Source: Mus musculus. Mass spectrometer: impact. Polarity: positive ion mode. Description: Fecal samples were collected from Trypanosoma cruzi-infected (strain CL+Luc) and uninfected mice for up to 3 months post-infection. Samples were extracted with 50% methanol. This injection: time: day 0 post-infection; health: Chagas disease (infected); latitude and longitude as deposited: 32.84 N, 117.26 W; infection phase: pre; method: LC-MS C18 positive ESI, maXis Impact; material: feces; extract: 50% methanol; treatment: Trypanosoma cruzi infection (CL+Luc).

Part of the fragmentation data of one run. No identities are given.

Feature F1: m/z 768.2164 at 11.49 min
Peak m/z;Intensity
115.0799;591
117.0946;999
157.1265;656
175.1364;647
388.2470;441
389.2523;494
405.2502;503
417.2693;621
417.7670;410
438.2934;581
446.2899;626
446.7918;496
447.2944;453
467.3143;596
475.3042;701
496.3315;448
504.3301;560
505.3347;559
533.3517;485
533.8540;434
563.3815;493
621.4226;601
679.4575;486
695.4608;424
706.1569;425
706.4893;527
737.5038;781
753.5062;413

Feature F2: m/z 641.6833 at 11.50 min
Peak m/z;Intensity
117.0978;37
371.2406;31
402.2594;48
403.2579;30
409.2675;44
417.2715;55
419.2646;31
424.2773;39
439.2801;32
447.2935;31
453.2953;44
467.3112;55
489.3261;49
496.3318;41
504.3294;32
525.3489;45
526.3508;32
540.8653;31
547.3635;40
554.3721;35
570.8764;31
583.3937;44
584.3857;32
591.3852;33
592.3800;32
612.4141;31
641.6825;999

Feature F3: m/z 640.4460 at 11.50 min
Peak m/z;Intensity
87.0499;789
115.0784;894
117.0970;960
366.2353;938
380.2501;888
396.2471;662
417.2631;684
431.2827;999
431.7906;778
438.7943;629
447.2923;745
460.3088;927
496.3372;701
518.3428;629
525.3605;822
547.3688;629
562.3711;729
569.3788;740
570.3731;646
598.4013;624
606.4032;701
621.4224;949
638.1972;657

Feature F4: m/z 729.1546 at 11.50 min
Peak m/z;Intensity
115.0807;21
117.0964;20
157.1252;16
226.9547;34
402.2637;18
460.3014;23
467.3066;17
496.3326;23
497.3300;16
705.4834;20
706.0385;19
706.1539;999
706.4880;897
706.8230;715
707.1554;364
707.4868;157
707.8189;33
708.4851;22
710.9740;36
711.2262;26
711.4680;38
711.7242;18
725.4932;90
725.8362;114
726.1709;72
726.4974;48
726.8377;31
727.4764;85

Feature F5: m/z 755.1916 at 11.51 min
Peak m/z;Intensity
117.0954;56
175.1362;56
186.1261;31
366.2333;30
389.2529;38
395.2554;31
409.2704;43
419.2598;31
424.2742;45
438.2936;32
447.2925;31
453.2959;53
467.3105;56
482.3165;55
496.3286;41
505.3358;46
511.3366;39
525.3522;35
540.3563;41
563.3738;37
621.4250;35
679.4632;42
706.1497;73
706.4862;92
706.8225;55
709.4758;37
737.5036;49
755.1859;999

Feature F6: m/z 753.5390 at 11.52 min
Peak m/z;Intensity
117.0953;498
175.1348;599
186.1256;431
389.2490;353
395.2555;362
409.2725;465
419.2651;382
424.2766;517
438.2883;422
447.2940;337
453.2939;485
467.3116;321
482.3156;486
505.3360;392
511.3393;376
525.3558;391
540.3575;343
563.3795;397
598.4011;349
621.4194;392
706.1502;770
706.4890;999
706.8210;614
707.1606;332
709.4714;440
737.5036;400
750.5108;597
751.0142;385

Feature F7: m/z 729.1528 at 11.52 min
Peak m/z;Intensity
117.0970;18
438.2903;16
447.2871;21
548.3669;14
555.3650;14
688.9557;20
689.4673;21
689.7093;20
706.1531;970
706.2943;17
706.4877;999
706.8196;626
707.1560;329
707.4904;133
707.8251;49
710.9705;23
711.2213;20
711.4800;20
713.7401;20
725.1534;22
725.4980;170
725.7532;16
725.8305;161
726.1621;119
726.4967;68
726.8364;27
727.1647;23
727.4795;48

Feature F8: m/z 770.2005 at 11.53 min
Peak m/z;Intensity
117.0955;50
157.1264;39
175.1358;48
226.9557;47
380.2496;39
388.2479;40
389.2474;44
405.2467;45
409.2688;48
417.2669;53
438.2928;51
446.2847;76
447.2893;50
467.3106;68
475.3079;50
504.3300;66
505.3367;50
533.3502;38
562.3743;42
591.3896;40
621.4162;36
679.4601;49
695.4524;36
706.1558;40
706.4874;43
737.5039;57
753.4975;39
770.1948;999

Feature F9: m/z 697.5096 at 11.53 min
Peak m/z;Intensity
99.0860;346
115.0787;290
117.0948;879
157.1253;328
175.1367;723
186.1267;301
233.1769;285
313.2015;441
351.2278;302
380.2481;858
389.2515;548
409.2688;754
409.7741;300
438.2906;604
438.7940;374
447.2935;999
467.3127;747
467.8125;485
496.3302;639
496.8364;321
505.3358;615
525.3550;581
563.3758;600
621.4171;402
679.4581;466
695.2336;358
695.4806;380
695.7345;397

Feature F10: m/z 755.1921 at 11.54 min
Peak m/z;Intensity
99.0843;36
117.0954;49
157.1259;33
175.1365;39
380.2469;36
395.2531;36
409.2703;40
424.2756;47
438.2921;61
447.2940;35
453.2929;72
467.3112;65
482.3145;45
482.8191;34
496.3311;40
505.3339;45
511.3352;46
525.3511;38
540.8575;32
563.3777;35
569.3786;37
621.4188;34
679.4595;48
706.1498;45
706.4836;72
706.8181;49
737.5052;46
755.1837;999

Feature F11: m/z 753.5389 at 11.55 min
Peak m/z;Intensity
117.0938;580
157.1243;537
175.1352;618
186.1268;404
371.2434;396
380.2464;434
409.2666;450
424.2731;604
438.2892;496
447.2935;556
453.2955;599
467.3099;647
482.3200;635
496.3336;494
505.3339;396
511.3384;549
563.3776;496
621.4205;472
651.4280;411
679.4598;570
706.1469;776
706.4861;999
706.8158;509
709.4711;511
737.5030;420
750.5077;455
750.7560;437
751.0082;450

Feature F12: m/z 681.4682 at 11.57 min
Peak m/z;Intensity
117.0957;94
175.1357;72
380.2509;87
389.2561;66
391.2276;67
409.2643;71
410.2612;63
438.2885;93
439.2815;66
447.2924;85
467.3082;101
468.3024;90
496.3281;109
497.3209;85
525.3499;106
526.3452;66
554.3703;83
583.3898;67
612.4114;88
641.4348;69
677.9518;551
678.2026;886
678.4532;999
678.7042;531
678.9566;256
679.2031;88
679.4637;125
681.4612;717

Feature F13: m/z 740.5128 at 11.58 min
Peak m/z;Intensity
117.0939;77
157.1245;40
373.2328;44
389.2499;58
402.2597;62
409.2695;47
431.2808;56
438.2849;49
447.2925;51
460.3004;69
467.3111;75
489.3231;64
491.3196;65
496.3276;42
505.3339;56
518.3420;53
525.3497;46
547.3608;47
554.3726;46
563.3734;41
621.4109;47
665.4423;55
720.8224;55
721.1622;66
723.4818;45
737.4943;69
738.5048;39
740.5068;999

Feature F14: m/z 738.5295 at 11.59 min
Peak m/z;Intensity
81.0363;383
117.0944;608
157.1246;367
175.1365;527
186.1277;554
380.2465;456
389.2518;444
409.2678;679
431.2799;521
438.2902;592
447.2908;450
460.3014;439
467.3084;668
489.3214;659
496.3308;362
505.3328;608
518.3428;459
563.3761;534
607.4044;436
621.4240;357
679.4607;363
723.4879;444
735.4522;583
735.4953;999
735.8351;802
736.1622;395
736.4951;655
736.7431;448

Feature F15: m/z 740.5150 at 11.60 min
Peak m/z;Intensity
117.0938;40
157.1261;45
175.1350;58
373.2367;40
375.2349;41
389.2514;48
402.2583;51
409.2661;46
431.2781;43
433.2775;50
438.2906;65
447.2948;63
460.3007;54
467.3108;79
489.3224;66
491.3168;45
496.3326;37
505.3335;35
518.3416;49
549.3596;44
563.3770;44
621.4112;45
679.4565;46
721.1603;45
723.4808;45
737.4973;57
738.4977;39
740.5071;999

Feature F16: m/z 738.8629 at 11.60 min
Peak m/z;Intensity
99.0843;584
117.0953;995
175.1377;828
186.1264;584
233.1745;553
380.2475;891
389.2519;574
402.2588;604
409.7690;622
431.2783;726
431.7813;541
433.2739;780
438.2886;760
447.2917;760
460.3001;999
467.3123;702
467.8079;537
489.3190;775
496.3315;584
505.3333;758
518.3428;671
525.3512;661
549.3601;635
563.3781;654
621.4154;599
679.4617;703
723.4863;634
736.9905;723

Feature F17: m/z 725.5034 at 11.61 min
Peak m/z;Intensity
87.0484;56
117.0946;79
175.1357;49
351.2267;56
371.2412;46
380.2460;82
389.2487;73
409.2647;92
438.2842;93
447.2944;107
467.3063;123
496.3293;99
505.3340;85
525.3526;75
554.3658;68
554.8777;48
563.3696;49
621.4147;98
679.4539;87
706.1476;449
706.4822;441
706.8148;247
707.1517;135
707.4862;78
721.8275;87
722.1554;49
722.4808;49
725.4939;999

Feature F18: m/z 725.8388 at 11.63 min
Peak m/z;Intensity
87.0487;50
115.0782;41
117.0941;54
157.1255;42
175.1351;62
186.1263;46
380.2474;54
389.2518;84
409.2692;106
438.2869;111
438.7902;43
447.2895;78
467.3081;94
467.8119;45
496.3319;71
496.8321;56
505.3326;73
525.3470;61
525.8493;42
554.3721;42
563.3729;67
621.4147;66
679.4573;79
706.1491;255
706.4831;293
706.8187;178
707.1492;80
725.8306;999

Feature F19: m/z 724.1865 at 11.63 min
Peak m/z;Intensity
87.0480;172
117.0941;409
175.1358;296
186.1252;235
351.2239;186
380.2429;229
389.2503;291
409.2668;301
438.2874;397
447.2918;344
467.3075;433
467.8116;209
496.3275;351
505.3310;293
525.3501;227
554.3728;254
563.3754;349
621.4170;281
679.4608;323
706.1510;708
706.4826;679
706.8185;387
720.8229;700
721.1573;999
721.4915;784
721.8269;379
722.1592;172
722.4865;220

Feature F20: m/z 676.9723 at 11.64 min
Peak m/z;Intensity
117.0948;824
133.0883;635
175.1355;676
374.2234;485
380.2447;638
409.2678;650
410.2584;496
438.2909;676
439.2749;674
446.2871;692
447.2916;806
453.2971;705
460.3015;766
467.3132;514
482.3130;493
497.3156;568
505.3282;483
525.3474;674
526.3456;524
533.3490;630
554.3710;999
562.3716;514
583.3917;661
612.4120;790
613.4069;539
621.4161;692
642.4384;501
675.4497;831

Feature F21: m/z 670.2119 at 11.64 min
Peak m/z;Intensity
117.0937;41
158.9655;40
226.9524;75
388.2453;40
389.2498;46
409.2603;59
417.2583;68
431.2805;47
438.2911;54
447.2909;45
453.3034;42
467.3157;43
475.3089;52
504.3263;67
525.8534;55
554.3673;52
562.3667;51
583.3903;46
666.7001;110
666.9456;713
667.1074;80
667.1959;999
667.4461;825
667.6986;605
667.9472;210
668.1980;59
668.4470;53
670.2032;674

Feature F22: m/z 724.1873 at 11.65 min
Peak m/z;Intensity
87.0484;465
117.0945;534
175.1351;475
186.1256;349
380.2467;563
389.2486;461
409.2674;679
409.7697;316
438.2864;698
438.7891;376
447.2951;834
467.3072;633
467.8136;362
496.3271;601
496.8332;380
505.3319;572
525.3484;429
554.3697;300
563.3743;571
621.4202;662
679.4582;660
706.1490;668
706.4838;731
706.8182;432
720.8267;742
721.1584;999
721.4928;576
721.8295;455

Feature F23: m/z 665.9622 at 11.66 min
Peak m/z;Intensity
117.0938;464
158.9681;483
226.9531;786
351.2227;318
389.2489;482
409.2615;407
417.2655;389
439.2794;311
463.2849;298
467.3109;469
467.8121;425
475.3054;401
490.3096;371
496.3287;580
504.3307;454
505.3300;359
511.3341;407
525.3510;631
533.3512;535
547.3623;333
562.3651;447
570.3750;317
583.3900;353
591.3885;323
663.4376;579
663.6943;474
664.4271;360
665.9523;999

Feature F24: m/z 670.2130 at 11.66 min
Peak m/z;Intensity
117.0944;34
133.0891;36
158.9671;31
226.9536;82
347.2022;33
409.2679;34
417.2610;37
438.2889;33
467.3087;44
475.3077;32
496.8306;53
525.3497;36
525.8524;37
562.3696;40
563.3729;45
583.3904;38
612.4152;32
666.4561;38
666.7059;83
666.9432;522
667.1127;36
667.1961;999
667.4460;704
667.6955;391
667.9489;151
668.1922;66
668.4451;52
670.2062;659

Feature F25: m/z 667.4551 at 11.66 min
Peak m/z;Intensity
117.0935;64
226.9532;117
409.2679;71
410.2623;66
417.2658;100
424.2765;86
432.2725;62
438.2862;89
446.2840;108
447.2962;71
453.2926;61
467.3110;60
467.8086;61
475.3018;79
496.3303;81
504.3356;93
505.3280;61
511.3314;71
512.3233;69
525.8508;60
533.3443;76
554.3687;64
562.3658;62
569.3771;61
583.3942;92
584.3908;67
667.4453;999

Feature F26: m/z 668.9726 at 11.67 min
Peak m/z;Intensity
87.0476;34
99.0844;41
133.0890;31
158.9660;58
226.9532;81
388.2416;39
403.2562;32
431.2808;36
446.2848;49
453.7991;34
467.3039;49
482.3190;32
496.3260;38
504.3268;33
511.3397;42
518.3401;33
525.3491;37
554.3715;35
562.3715;56
620.4161;31
665.9523;143
666.2043;281
666.4562;257
666.7081;105
666.9452;763
667.1965;999
667.3648;38
667.4457;860

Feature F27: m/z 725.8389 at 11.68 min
Peak m/z;Intensity
117.0950;56
175.1356;44
233.1761;31
351.2267;36
380.2486;58
389.2507;67
409.2672;82
409.7694;40
438.2887;87
438.7917;49
447.2925;81
467.3095;77
467.8121;51
496.3315;73
496.8315;38
505.3332;64
525.3497;68
525.8513;30
554.3732;49
554.8741;29
563.3742;55
583.3888;31
621.4156;59
679.4572;64
680.4647;32
706.1464;34
706.4833;55
725.8322;999

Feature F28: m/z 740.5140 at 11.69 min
Peak m/z;Intensity
99.0844;24
117.0952;47
175.1357;35
373.2384;33
375.2354;28
380.2457;35
389.2511;33
402.2606;43
409.2672;46
431.2806;48
433.2760;32
438.2896;44
447.2938;47
460.3004;47
460.8018;24
467.3083;42
489.3214;53
491.3175;33
496.3305;38
518.3414;32
525.3484;25
547.3616;33
563.3736;31
621.4157;41
679.4588;37
723.4845;30
737.4973;47
740.5075;999

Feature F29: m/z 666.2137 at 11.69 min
Peak m/z;Intensity
117.0943;315
133.0880;208
158.9682;168
175.1354;181
226.9533;464
389.2500;251
409.2669;262
417.2692;166
438.2890;273
447.2904;165
453.2987;200
467.3085;292
496.3327;197
497.3263;186
504.3229;208
505.3364;202
525.3515;269
526.3484;159
540.3533;219
554.3730;210
554.8710;161
563.3784;174
583.3912;178
591.3937;203
612.4149;236
621.4222;188
663.4484;255
666.2097;999

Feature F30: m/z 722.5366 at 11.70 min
Peak m/z;Intensity
117.0947;480
157.1062;322
175.1363;375
186.1272;394
233.1759;273
331.2094;254
351.2285;261
371.2389;263
380.2467;627
389.2512;551
409.2664;745
409.7683;355
438.2867;999
438.7905;395
447.2922;828
467.3089;992
467.8125;476
496.3296;850
496.8312;418
505.3347;579
525.3506;732
525.8489;295
554.3722;566
563.3730;549
583.3939;275
621.4167;590
679.4600;654
680.4611;310

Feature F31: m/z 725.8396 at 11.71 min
Peak m/z;Intensity
117.0954;49
175.1358;32
186.1278;36
233.1776;26
313.1989;33
351.2264;29
380.2476;63
389.2500;59
409.2682;78
409.7701;41
438.2904;102
438.7906;41
447.2934;86
467.3092;92
467.8101;45
496.3292;81
496.8307;44
505.3345;61
525.3500;64
525.8525;36
554.3713;45
554.8748;27
563.3770;59
583.3940;31
621.4149;62
622.4197;26
679.4592;66
725.8318;999

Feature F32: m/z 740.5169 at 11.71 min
Peak m/z;Intensity
117.0940;33
175.1352;41
380.2465;31
389.2502;31
402.2646;33
409.2672;37
431.2806;57
433.2756;31
438.2908;53
447.2940;46
460.3015;38
460.8036;30
467.3104;44
489.3233;42
491.3203;27
496.3306;40
505.3333;26
518.3431;28
525.3525;33
547.3611;34
563.3776;27
607.4016;28
621.4194;28
665.4446;30
679.4574;29
723.4835;33
737.4989;57
740.5073;999

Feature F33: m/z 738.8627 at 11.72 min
Peak m/z;Intensity
99.0833;503
117.0941;833
175.1355;782
375.2384;592
380.2454;560
389.2505;816
402.2602;532
409.2704;592
431.2803;716
433.2758;660
438.2888;818
447.2917;762
460.3026;999
467.3091;663
489.3226;549
496.3296;745
505.3327;670
518.3436;588
525.3520;798
547.3632;670
563.3716;584
621.4198;592
665.4423;585
679.4610;920
723.4832;650
736.4887;580
736.7416;723
736.9878;666

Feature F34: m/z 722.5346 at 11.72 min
Peak m/z;Intensity
117.0945;543
175.1351;406
186.1289;337
233.1777;290
351.2259;296
371.2395;270
380.2468;655
380.7480;287
389.2496;533
409.2691;879
409.7700;364
438.2883;999
438.7900;412
447.2924;896
467.3103;937
467.8106;484
496.3304;783
496.8312;420
505.3322;678
525.3516;681
525.8532;306
554.3718;420
554.8729;283
563.3758;603
583.3929;354
621.4161;646
679.4595;754
680.4642;269

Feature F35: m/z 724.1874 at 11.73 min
Peak m/z;Intensity
117.0946;577
175.1360;507
186.1268;422
233.1767;308
313.1987;276
351.2271;293
371.2415;284
380.2476;481
389.2512;638
409.2671;704
409.7715;368
438.2891;982
438.7904;431
447.2929;999
467.3103;877
467.8125;398
496.3310;864
496.8308;365
505.3341;698
525.3508;661
525.8528;388
554.3713;415
563.3765;659
583.3939;372
621.4172;660
622.4218;280
679.4596;795
680.4592;294

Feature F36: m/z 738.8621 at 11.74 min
Peak m/z;Intensity
117.0950;677
157.1257;709
175.1351;553
375.2366;547
380.2457;481
389.2512;609
402.2608;683
409.2673;560
431.2814;762
433.2776;602
438.2889;826
447.2928;795
460.2999;866
467.3080;665
489.3242;999
491.3155;672
496.3281;474
505.3322;843
518.3450;873
525.3551;649
563.3764;541
607.4072;471
621.4169;659
665.4455;525
679.4610;688
723.4891;678
736.4929;568
736.7361;621

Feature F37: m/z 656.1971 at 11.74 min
Peak m/z;Intensity
133.0894;37
175.1358;58
226.9523;77
366.2289;37
377.2219;40
380.2494;38
389.2492;45
405.2485;39
409.2655;54
424.2677;65
439.2827;41
446.2837;52
447.2889;36
453.2977;39
460.2979;41
468.2983;64
475.3001;38
482.3123;43
496.3247;58
504.3333;35
511.3347;53
519.3263;40
525.3506;80
533.3479;55
563.3729;37
569.3799;65
613.4047;36
656.1907;999

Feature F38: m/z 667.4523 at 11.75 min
Peak m/z;Intensity
99.0850;95
117.0969;84
158.9653;72
175.1369;86
226.9529;184
373.2365;80
380.2498;94
389.2492;78
409.2696;119
417.2667;99
438.2868;135
438.7948;71
439.2871;77
447.2881;96
467.3048;92
475.3065;76
496.3332;208
496.8389;80
504.3251;77
505.3302;75
525.3509;152
526.3471;79
554.3720;73
554.8788;116
583.3933;106
612.9123;84
620.4084;89
667.4473;999

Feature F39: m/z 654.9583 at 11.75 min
Peak m/z;Intensity
157.1264;674
158.9654;469
175.1376;616
216.9269;486
226.9525;999
233.1768;568
313.2057;438
391.2317;558
395.2498;540
410.2653;554
419.2635;643
424.2810;445
430.2839;441
446.2888;503
467.3067;510
482.3187;568
496.3316;759
497.3174;462
505.3362;479
540.3506;647
554.3671;469
554.8635;438
569.3776;828
584.3914;578
598.8984;469
613.8941;441
651.4215;746
652.4296;766

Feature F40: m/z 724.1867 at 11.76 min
Peak m/z;Intensity
99.0850;275
117.0947;670
175.1353;488
186.1270;292
233.1772;369
351.2256;277
380.2468;593
380.7490;313
389.2517;712
409.2682;761
409.7697;370
438.2884;948
438.7896;488
447.2933;929
467.3111;999
467.8123;567
496.3301;838
496.8329;415
505.3341;707
525.3516;600
525.8536;361
554.3721;508
563.3770;765
583.3934;317
621.4166;756
622.4207;292
679.4589;886
680.4641;265

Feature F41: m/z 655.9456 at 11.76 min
Peak m/z;Intensity
117.0946;104
216.9265;56
255.1607;67
371.2422;58
389.2546;57
395.2539;75
395.7529;62
418.2531;62
424.2723;67
431.2797;57
432.2734;76
438.2908;88
447.2849;55
453.2901;96
467.3055;57
490.3135;69
496.3313;69
518.3408;66
525.8643;76
526.3398;56
540.3552;105
548.3497;72
554.3712;86
569.3756;114
607.3951;58
651.4256;67
652.9403;70
655.9371;999

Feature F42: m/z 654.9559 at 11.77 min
Peak m/z;Intensity
117.0936;654
175.1345;699
226.9537;838
233.1780;556
380.2418;920
387.2437;530
424.2695;699
431.2830;635
438.2874;778
446.2869;582
468.3025;687
482.3145;999
489.3271;515
491.3188;530
496.3342;654
504.3254;654
518.3374;511
525.3539;691
540.3537;886
554.3703;699
563.3667;552
569.3771;639
577.3773;616
598.3953;747
621.4095;530
651.4296;601
652.1929;548
652.4364;526

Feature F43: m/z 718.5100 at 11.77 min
Peak m/z;Intensity
117.0951;773
157.1066;382
157.1243;368
175.1353;700
186.1284;404
215.1475;319
233.1773;505
313.1986;322
371.2429;458
380.2477;566
389.2516;738
409.2689;795
438.2897;936
438.7885;343
447.2929;927
467.3120;913
467.8101;445
496.3311;827
496.8321;355
505.3349;969
525.3517;606
554.3749;339
563.3735;775
583.3949;358
621.4190;737
679.4606;999
714.9821;617
715.2350;345

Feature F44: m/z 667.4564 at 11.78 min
Peak m/z;Intensity
117.0960;74
158.9667;88
226.9545;143
313.1995;73
380.2481;91
409.2671;148
438.2918;105
446.2838;66
447.2936;89
460.3054;92
467.3083;83
467.8081;86
475.3044;93
496.3271;145
496.8274;75
497.3365;63
505.3329;99
525.3544;110
525.8571;70
554.3744;69
554.8731;74
555.3749;74
583.3932;76
612.4075;89
612.9218;67
621.4117;89
665.9551;456
667.4464;999

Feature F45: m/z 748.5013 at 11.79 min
Peak m/z;Intensity
117.0943;18
157.1261;21
158.9672;15
175.1396;16
216.9258;13
226.9531;16
612.4167;15
724.8389;13
725.3297;14
725.4973;867
725.6418;16
725.8329;999
725.9753;14
726.1678;684
726.4114;16
726.5017;345
726.8359;133
727.1683;54
727.5099;22
728.4814;27
729.2578;25
744.5052;26
744.8342;108
745.1699;78
745.5084;88
745.8423;32
746.1728;29
746.5039;20

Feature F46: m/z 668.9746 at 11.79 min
Peak m/z;Intensity
117.0943;42
158.9686;56
226.9534;144
373.2386;37
380.2489;53
389.2509;44
409.2665;38
409.7653;36
417.2621;44
438.2891;92
438.7923;39
447.2924;41
467.3126;71
482.3259;45
496.3332;70
525.3540;75
525.8538;50
554.3719;43
656.1976;58
656.4386;48
665.9556;274
666.2081;466
666.4565;276
666.7105;174
666.8633;39
666.9487;678
667.1969;999
667.4487;807

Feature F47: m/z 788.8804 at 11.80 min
Peak m/z;Intensity
117.0952;75
157.1276;43
175.1367;57
233.1769;47
380.2491;45
388.2416;42
389.2552;54
409.2700;47
417.2635;57
431.2876;41
438.2855;55
446.2909;56
447.2932;80
467.3116;42
475.3034;78
482.3111;42
496.3357;40
504.3322;91
562.3685;42
563.3729;40
591.3904;45
725.5050;63
725.8326;67
726.1671;43
737.4980;60
740.5048;42
740.8445;54
788.8711;999

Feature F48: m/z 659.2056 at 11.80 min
Peak m/z;Intensity
117.0944;21
158.9673;27
226.9519;38
395.2476;26
409.2709;24
419.2656;30
438.2879;33
453.2939;29
467.8134;26
496.3298;56
525.3565;27
554.3783;26
554.8721;32
583.3942;22
612.4081;27
644.9298;32
645.1907;34
655.9399;510
656.1292;50
656.1914;999
656.3751;36
656.4414;827
656.6242;26
656.6911;437
656.9427;220
657.1928;98
657.4425;37
659.2003;388

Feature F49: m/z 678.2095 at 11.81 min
Peak m/z;Intensity
117.0955;86
226.9558;97
351.2242;82
380.2431;153
409.2690;162
409.7702;89
410.2585;93
431.2841;97
438.2966;105
447.2960;71
460.3047;80
467.3113;94
467.8166;73
496.3304;151
496.8345;89
505.3370;72
549.3492;77
554.3719;184
583.4001;86
607.3812;74
612.4158;99
659.4531;86
667.4456;72
670.4467;104
675.4542;107
675.9494;81
676.1435;79
678.2015;999

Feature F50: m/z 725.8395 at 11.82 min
Peak m/z;Intensity
117.0952;37
157.1081;23
175.1360;30
186.1274;24
313.2015;23
351.2265;28
380.2477;49
389.2527;55
409.2683;66
409.7713;32
438.2899;78
438.7919;34
447.2933;64
467.3109;84
467.8135;37
496.3303;68
496.8326;34
505.3353;57
525.3519;45
525.8545;27
554.3726;46
554.8761;23
563.3776;45
583.3923;29
621.4185;56
679.4598;63
680.4653;26
725.8334;999

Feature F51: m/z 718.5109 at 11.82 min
Peak m/z;Intensity
99.0853;332
108.0897;299
115.0789;279
117.0956;979
157.1266;378
175.1364;616
186.1267;403
233.1778;409
331.2108;400
351.2260;304
371.2440;306
380.2488;522
389.2514;602
409.2696;827
438.2879;999
447.2966;971
467.3115;950
467.8148;304
496.3296;641
505.3389;813
525.3526;660
554.3748;371
563.3793;643
621.4198;703
679.4630;830
714.7278;320
714.9751;552
715.2287;378
